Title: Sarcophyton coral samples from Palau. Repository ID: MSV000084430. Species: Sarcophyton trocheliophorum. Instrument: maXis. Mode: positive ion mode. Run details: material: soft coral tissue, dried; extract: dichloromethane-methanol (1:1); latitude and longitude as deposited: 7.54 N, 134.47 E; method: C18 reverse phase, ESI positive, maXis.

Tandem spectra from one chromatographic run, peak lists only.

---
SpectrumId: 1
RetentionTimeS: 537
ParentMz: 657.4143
msms:
- mass: 657.4142
  intensity: 100
- mass: 655.5717
  intensity: 17
- mass: 655.4462
  intensity: 10
- mass: 655.4050
  intensity: 8
- mass: 654.5673
  intensity: 35
- mass: 654.4465
  intensity: 6
- mass: 654.3842
  intensity: 5
- mass: 534.4890
  intensity: 7
- mass: 372.1804
  intensity: 7
- mass: 371.1745
  intensity: 45
- mass: 357.1920
  intensity: 6
- mass: 356.1808
  intensity: 5
- mass: 355.1782
  intensity: 24
- mass: 341.1984
  intensity: 10
- mass: 339.1832
  intensity: 7
- mass: 325.2033
  intensity: 7
- mass: 262.2372
  intensity: 6
- mass: 84.9950
  intensity: 5

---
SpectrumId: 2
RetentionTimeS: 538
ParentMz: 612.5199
msms:
- mass: 612.5191
  intensity: 100
- mass: 610.5030
  intensity: 7
- mass: 356.2708
  intensity: 2
- mass: 298.1971
  intensity: 4
- mass: 297.1935
  intensity: 23
- mass: 295.1770
  intensity: 2
- mass: 275.2426
  intensity: 1
- mass: 257.2327
  intensity: 4
- mass: 239.2202
  intensity: 3
- mass: 196.1574
  intensity: 1
- mass: 195.1539
  intensity: 6
- mass: 177.1422
  intensity: 5
- mass: 144.0755
  intensity: 4
- mass: 121.0731
  intensity: 1
- mass: 109.0713
  intensity: 1
- mass: 97.0696
  intensity: 2
- mass: 95.0541
  intensity: 2
- mass: 84.9949
  intensity: 16

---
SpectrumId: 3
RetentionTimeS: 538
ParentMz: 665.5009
msms:
- mass: 665.5001
  intensity: 100
- mass: 663.4656
  intensity: 5
- mass: 560.4921
  intensity: 8
- mass: 559.4867
  intensity: 42
- mass: 558.4841
  intensity: 99
- mass: 542.4761
  intensity: 6
- mass: 541.4754
  intensity: 35
- mass: 540.4735
  intensity: 94
- mass: 539.5202
  intensity: 23
- mass: 538.5162
  intensity: 64
- mass: 300.2774
  intensity: 16
- mass: 282.2660
  intensity: 7
- mass: 147.9881
  intensity: 92
- mass: 129.9761
  intensity: 18

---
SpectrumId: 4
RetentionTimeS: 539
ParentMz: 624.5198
msms:
- mass: 624.5195
  intensity: 17
- mass: 622.0290
  intensity: 100
- mass: 540.0034
  intensity: 13
- mass: 477.9840
  intensity: 5

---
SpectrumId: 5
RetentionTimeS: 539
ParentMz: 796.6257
msms:
- mass: 796.6235
  intensity: 6
- mass: 794.5612
  intensity: 15
- mass: 185.0553
  intensity: 6
- mass: 184.0520
  intensity: 100
- mass: 132.0749
  intensity: 6
- mass: 104.0764
  intensity: 12

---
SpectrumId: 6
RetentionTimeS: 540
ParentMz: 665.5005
msms:
- mass: 665.5000
  intensity: 100
- mass: 663.4455
  intensity: 4
- mass: 560.4901
  intensity: 8
- mass: 559.4875
  intensity: 40
- mass: 558.4843
  intensity: 91
- mass: 542.4797
  intensity: 6
- mass: 541.4760
  intensity: 38
- mass: 540.4728
  intensity: 82
- mass: 539.5206
  intensity: 22
- mass: 538.5175
  intensity: 55
- mass: 500.4792
  intensity: 4
- mass: 301.2762
  intensity: 4
- mass: 300.2778
  intensity: 16
- mass: 282.2652
  intensity: 8
- mass: 147.9884
  intensity: 92
- mass: 129.9750
  intensity: 16

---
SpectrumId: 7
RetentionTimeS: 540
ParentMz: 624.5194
msms:
- mass: 624.5197
  intensity: 19
- mass: 622.0286
  intensity: 100
- mass: 558.0153
  intensity: 5
- mass: 540.0037
  intensity: 12
- mass: 477.9846
  intensity: 4
- mass: 325.2023
  intensity: 5

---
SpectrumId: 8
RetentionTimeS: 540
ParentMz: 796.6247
msms:
- mass: 796.6249
  intensity: 7
- mass: 794.5595
  intensity: 12
- mass: 185.0551
  intensity: 6
- mass: 184.0520
  intensity: 100
- mass: 132.0749
  intensity: 4
- mass: 104.0764
  intensity: 9

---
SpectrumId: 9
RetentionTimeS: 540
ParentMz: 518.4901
msms:
- mass: 518.4891
  intensity: 42
- mass: 502.4853
  intensity: 6
- mass: 501.4809
  intensity: 36
- mass: 500.4791
  intensity: 100
- mass: 334.2985
  intensity: 10
- mass: 281.2514
  intensity: 8
- mass: 280.2494
  intensity: 48
- mass: 263.2426
  intensity: 5
- mass: 262.2368
  intensity: 18
- mass: 256.2498
  intensity: 6
- mass: 245.2107
  intensity: 5
- mass: 121.0724
  intensity: 4
- mass: 119.0572
  intensity: 8
- mass: 109.0716
  intensity: 7
- mass: 95.0534
  intensity: 7
- mass: 79.0198
  intensity: 5

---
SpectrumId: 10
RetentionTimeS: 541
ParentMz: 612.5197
msms:
- mass: 612.5194
  intensity: 100
- mass: 610.5024
  intensity: 3
- mass: 356.2702
  intensity: 2
- mass: 355.1786
  intensity: 1
- mass: 298.1973
  intensity: 5
- mass: 297.1934
  intensity: 25
- mass: 275.2439
  intensity: 1
- mass: 257.2322
  intensity: 4
- mass: 239.2197
  intensity: 4
- mass: 196.1573
  intensity: 1
- mass: 195.1539
  intensity: 7
- mass: 177.1420
  intensity: 6
- mass: 144.0768
  intensity: 4
- mass: 121.0724
  intensity: 1
- mass: 109.0716
  intensity: 1
- mass: 97.0696
  intensity: 2
- mass: 95.0538
  intensity: 2
- mass: 84.9950
  intensity: 19

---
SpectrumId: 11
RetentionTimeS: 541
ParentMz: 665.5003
msms:
- mass: 665.4993
  intensity: 100
- mass: 663.4572
  intensity: 6
- mass: 560.4875
  intensity: 8
- mass: 559.4866
  intensity: 47
- mass: 558.4848
  intensity: 92
- mass: 542.4819
  intensity: 6
- mass: 541.4760
  intensity: 37
- mass: 540.4734
  intensity: 84
- mass: 539.5201
  intensity: 26
- mass: 538.5164
  intensity: 71
- mass: 300.2777
  intensity: 19
- mass: 282.2663
  intensity: 8
- mass: 147.9881
  intensity: 94
- mass: 129.9757
  intensity: 17

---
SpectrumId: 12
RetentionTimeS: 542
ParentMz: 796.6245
msms:
- mass: 796.6246
  intensity: 7
- mass: 794.5612
  intensity: 8
- mass: 185.0552
  intensity: 7
- mass: 184.0519
  intensity: 100
- mass: 104.0765
  intensity: 8

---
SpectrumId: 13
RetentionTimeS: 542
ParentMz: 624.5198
msms:
- mass: 624.5198
  intensity: 19
- mass: 622.0287
  intensity: 100
- mass: 558.0134
  intensity: 4
- mass: 540.0045
  intensity: 13
- mass: 477.9848
  intensity: 5

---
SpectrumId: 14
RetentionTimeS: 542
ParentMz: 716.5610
msms:
- mass: 716.5618
  intensity: 6
- mass: 696.5414
  intensity: 6
- mass: 535.4893
  intensity: 5
- mass: 534.4866
  intensity: 13
- mass: 518.4867
  intensity: 6
- mass: 517.4776
  intensity: 8
- mass: 516.4741
  intensity: 20
- mass: 504.4750
  intensity: 5
- mass: 280.2494
  intensity: 11
- mass: 272.2440
  intensity: 5
- mass: 263.2412
  intensity: 21
- mass: 262.2384
  intensity: 94
- mass: 250.2377
  intensity: 9
- mass: 245.2087
  intensity: 4
- mass: 185.0552
  intensity: 6
- mass: 184.0521
  intensity: 100

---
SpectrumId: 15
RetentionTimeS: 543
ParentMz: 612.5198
msms:
- mass: 612.5195
  intensity: 100
- mass: 610.5027
  intensity: 2
- mass: 356.2703
  intensity: 2
- mass: 356.1810
  intensity: 1
- mass: 355.1786
  intensity: 5
- mass: 298.1961
  intensity: 5
- mass: 297.1934
  intensity: 25
- mass: 257.2330
  intensity: 4
- mass: 239.2208
  intensity: 4
- mass: 195.1538
  intensity: 8
- mass: 177.1422
  intensity: 7
- mass: 144.0768
  intensity: 5
- mass: 121.0725
  intensity: 1
- mass: 111.0871
  intensity: 1
- mass: 109.0709
  intensity: 1
- mass: 97.0693
  intensity: 3
- mass: 95.0533
  intensity: 2
- mass: 84.9949
  intensity: 19

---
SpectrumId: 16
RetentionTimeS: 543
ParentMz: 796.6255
msms:
- mass: 796.6239
  intensity: 7
- mass: 794.5627
  intensity: 4
- mass: 185.0552
  intensity: 6
- mass: 184.0520
  intensity: 100
- mass: 104.0761
  intensity: 6

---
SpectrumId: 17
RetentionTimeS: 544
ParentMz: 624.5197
msms:
- mass: 624.5200
  intensity: 21
- mass: 622.0286
  intensity: 100
- mass: 558.0157
  intensity: 4
- mass: 540.0043
  intensity: 13
- mass: 477.9858
  intensity: 5

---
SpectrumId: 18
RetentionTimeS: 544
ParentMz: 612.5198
msms:
- mass: 612.5190
  intensity: 100
- mass: 356.2703
  intensity: 2
- mass: 355.1775
  intensity: 1
- mass: 298.1968
  intensity: 4
- mass: 297.1935
  intensity: 26
- mass: 257.2326
  intensity: 4
- mass: 239.2205
  intensity: 4
- mass: 195.1540
  intensity: 7
- mass: 178.1456
  intensity: 1
- mass: 177.1418
  intensity: 6
- mass: 153.1397
  intensity: 1
- mass: 144.0765
  intensity: 4
- mass: 121.0727
  intensity: 1
- mass: 111.0870
  intensity: 1
- mass: 97.0695
  intensity: 2
- mass: 95.0535
  intensity: 2
- mass: 84.9949
  intensity: 19

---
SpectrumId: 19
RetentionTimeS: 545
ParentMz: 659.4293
msms:
- mass: 659.4335
  intensity: 12
- mass: 657.4481
  intensity: 5
- mass: 538.5176
  intensity: 10
- mass: 356.1821
  intensity: 23
- mass: 355.1779
  intensity: 100

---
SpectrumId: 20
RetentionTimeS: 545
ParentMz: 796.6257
msms:
- mass: 796.6237
  intensity: 8
- mass: 185.0555
  intensity: 6
- mass: 184.0520
  intensity: 100
- mass: 104.0763
  intensity: 5

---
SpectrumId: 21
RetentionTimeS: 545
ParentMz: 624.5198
msms:
- mass: 624.5201
  intensity: 20
- mass: 622.0287
  intensity: 100
- mass: 558.0155
  intensity: 4
- mass: 540.0045
  intensity: 12
- mass: 477.9850
  intensity: 5

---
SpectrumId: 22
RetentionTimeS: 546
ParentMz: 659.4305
msms:
- mass: 657.5534
  intensity: 12
- mass: 657.4466
  intensity: 31
- mass: 656.5491
  intensity: 31
- mass: 656.4705
  intensity: 8
- mass: 656.4313
  intensity: 8
- mass: 539.5214
  intensity: 9
- mass: 538.5165
  intensity: 39
- mass: 373.1916
  intensity: 13
- mass: 371.1722
  intensity: 12
- mass: 357.1932
  intensity: 11
- mass: 356.1821
  intensity: 30
- mass: 355.1786
  intensity: 100
- mass: 353.1631
  intensity: 14
- mass: 341.1971
  intensity: 26
- mass: 339.1813
  intensity: 10
- mass: 327.2184
  intensity: 9
- mass: 325.2033
  intensity: 22
- mass: 300.2772
  intensity: 14

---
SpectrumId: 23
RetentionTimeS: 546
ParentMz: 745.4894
msms:
- mass: 745.4882
  intensity: 52
- mass: 495.2867
  intensity: 6
- mass: 185.0557
  intensity: 5
- mass: 184.0519
  intensity: 100

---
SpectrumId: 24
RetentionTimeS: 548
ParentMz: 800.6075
msms:
- mass: 800.6074
  intensity: 100
- mass: 797.6283
  intensity: 5
- mass: 185.0555
  intensity: 10
- mass: 184.0519
  intensity: 77
- mass: 132.0748
  intensity: 8
- mass: 104.0765
  intensity: 16

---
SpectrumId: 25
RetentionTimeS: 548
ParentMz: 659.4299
msms:
- mass: 659.4294
  intensity: 74
- mass: 657.5495
  intensity: 15
- mass: 657.4427
  intensity: 29
- mass: 656.5480
  intensity: 30
- mass: 538.5181
  intensity: 21
- mass: 518.4902
  intensity: 15
- mass: 373.1885
  intensity: 15
- mass: 371.1740
  intensity: 12
- mass: 357.1909
  intensity: 11
- mass: 356.1814
  intensity: 28
- mass: 355.1786
  intensity: 100
- mass: 342.2025
  intensity: 13
- mass: 341.1981
  intensity: 57
- mass: 339.1832
  intensity: 12
- mass: 327.1822
  intensity: 10
- mass: 326.1342
  intensity: 12
- mass: 325.2030
  intensity: 13
- mass: 325.1299
  intensity: 14

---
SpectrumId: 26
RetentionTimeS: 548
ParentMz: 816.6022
msms:
- mass: 816.6029
  intensity: 100
- mass: 814.5901
  intensity: 27
- mass: 813.5557
  intensity: 3
- mass: 800.6003
  intensity: 4
- mass: 799.5964
  intensity: 15
- mass: 798.5920
  intensity: 24
- mass: 761.5449
  intensity: 3
- mass: 760.5339
  intensity: 13
- mass: 759.5339
  intensity: 24
- mass: 746.5004
  intensity: 4
- mass: 745.4883
  intensity: 6
- mass: 636.5413
  intensity: 5
- mass: 635.5433
  intensity: 7
- mass: 613.5547
  intensity: 3
- mass: 184.0519
  intensity: 19
- mass: 146.9557
  intensity: 8
- mass: 132.0755
  intensity: 9
- mass: 104.0766
  intensity: 21

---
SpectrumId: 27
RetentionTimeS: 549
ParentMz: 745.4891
msms:
- mass: 745.4887
  intensity: 92
- mass: 494.2752
  intensity: 7
- mass: 493.2735
  intensity: 23
- mass: 185.0560
  intensity: 4
- mass: 184.0520
  intensity: 100

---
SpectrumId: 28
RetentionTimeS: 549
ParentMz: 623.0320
msms:
- mass: 623.0320
  intensity: 100
- mass: 558.0125
  intensity: 26
- mass: 541.0055
  intensity: 7
- mass: 540.0040
  intensity: 80
- mass: 477.9851
  intensity: 36
- mass: 475.9890
  intensity: 19
- mass: 457.9807
  intensity: 5
- mass: 455.9825
  intensity: 17
- mass: 415.9652
  intensity: 10
- mass: 413.9692
  intensity: 10
- mass: 395.9603
  intensity: 5
- mass: 393.9640
  intensity: 18
- mass: 351.9497
  intensity: 6
- mass: 341.1982
  intensity: 9
- mass: 338.1756
  intensity: 5
- mass: 331.9420
  intensity: 8
- mass: 291.1427
  intensity: 7
- mass: 262.2395
  intensity: 6

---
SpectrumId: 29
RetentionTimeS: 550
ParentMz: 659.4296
msms:
- mass: 659.4319
  intensity: 58
- mass: 657.5541
  intensity: 20
- mass: 657.4312
  intensity: 36
- mass: 656.5481
  intensity: 45
- mass: 539.5184
  intensity: 15
- mass: 538.5162
  intensity: 55
- mass: 519.4954
  intensity: 17
- mass: 518.4894
  intensity: 44
- mass: 500.4780
  intensity: 35
- mass: 371.1746
  intensity: 20
- mass: 356.1817
  intensity: 24
- mass: 355.1790
  intensity: 100
- mass: 341.1981
  intensity: 41
- mass: 339.1820
  intensity: 18
- mass: 326.1332
  intensity: 32
- mass: 325.1277
  intensity: 37
- mass: 300.2769
  intensity: 16
- mass: 262.2380
  intensity: 18

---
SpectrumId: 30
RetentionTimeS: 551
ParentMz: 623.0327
msms:
- mass: 623.0322
  intensity: 100
- mass: 558.0151
  intensity: 30
- mass: 541.0059
  intensity: 10
- mass: 540.0036
  intensity: 92
- mass: 477.9845
  intensity: 36
- mass: 475.9893
  intensity: 18
- mass: 457.9785
  intensity: 5
- mass: 455.9821
  intensity: 14
- mass: 415.9658
  intensity: 14
- mass: 413.9701
  intensity: 14
- mass: 393.9632
  intensity: 19
- mass: 353.9452
  intensity: 5
- mass: 351.9514
  intensity: 7
- mass: 341.1996
  intensity: 9
- mass: 331.9430
  intensity: 9
- mass: 289.9298
  intensity: 7
- mass: 269.9207
  intensity: 5
- mass: 262.2378
  intensity: 6
